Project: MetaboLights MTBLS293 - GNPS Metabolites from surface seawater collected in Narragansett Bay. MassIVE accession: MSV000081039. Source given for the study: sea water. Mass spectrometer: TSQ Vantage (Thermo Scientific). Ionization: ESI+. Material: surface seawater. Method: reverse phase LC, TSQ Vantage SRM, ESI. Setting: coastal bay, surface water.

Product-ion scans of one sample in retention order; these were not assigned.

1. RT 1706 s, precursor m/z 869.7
> 319.3 470
> 582.5 59
> 613.5 999
> 614.5 94
> 627.3 63
> 764.5 137
> 780.7 52
> 785.3 45
> 810.5 62
> 869.6 136

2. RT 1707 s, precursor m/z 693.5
> 249.1 94
> 339.1 93
> 437.3 653
> 505.3 999
> 519.3 90
> 567.1 79
> 624.9 178
> 633.3 782
> 675.4 74
> 693.5 127

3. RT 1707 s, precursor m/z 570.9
> 316.9 999
> 394.0 29
> 404.3 27
> 434.9 33
> 500.8 39
> 510.3 32
> 512.4 44
> 535.4 32
> 552.2 66
> 553.3 173

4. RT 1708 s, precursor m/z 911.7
> 336.3 120
> 614.4 489
> 615.6 392
> 616.4 207
> 641.6 257
> 655.6 232
> 656.6 999
> 657.5 162
> 855.3 170
> 895.4 212

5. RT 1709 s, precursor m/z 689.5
> 393.3 421
> 398.1 270
> 533.3 626
> 547.3 927
> 561.3 241
> 629.1 248
> 645.6 266
> 654.4 310
> 671.2 999
> 672.1 449

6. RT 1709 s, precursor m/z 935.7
> 421.5 8
> 619.4 16
> 638.4 22
> 639.7 20
> 683.5 8
> 755.4 11
> 815.4 54
> 875.5 167
> 917.4 11
> 935.6 999

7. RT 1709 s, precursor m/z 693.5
> 249.1 172
> 437.0 574
> 438.1 918
> 479.3 168
> 505.2 448
> 506.4 999
> 626.0 295
> 633.9 237
> 634.5 429
> 676.3 222

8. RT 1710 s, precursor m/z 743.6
> 307.5 463
> 443.3 430
> 489.2 716
> 568.3 385
> 585.4 494
> 636.2 421
> 652.3 451
> 683.4 436
> 697.5 479
> 725.5 999

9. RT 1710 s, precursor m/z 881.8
> 577.6 174
> 599.4 999
> 600.4 67
> 603.5 61
> 625.5 961
> 628.1 71
> 762.4 101
> 822.6 111
> 864.5 97
> 881.9 56

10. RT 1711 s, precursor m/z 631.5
> 293.2 111
> 319.3 999
> 375.2 600
> 494.8 102
> 571.1 169
> 571.8 131
> 585.1 153
> 613.3 176
> 614.3 169
> 631.4 671

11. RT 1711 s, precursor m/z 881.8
> 577.6 357
> 599.4 461
> 600.4 999
> 625.5 761
> 626.5 673
> 640.5 239
> 705.0 406
> 795.3 206
> 823.3 459
> 825.7 219

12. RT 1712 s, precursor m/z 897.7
> 319.2 106
> 321.1 154
> 599.8 39
> 613.6 331
> 615.5 350
> 616.6 43
> 640.3 53
> 641.5 999
> 642.5 112
> 694.9 52
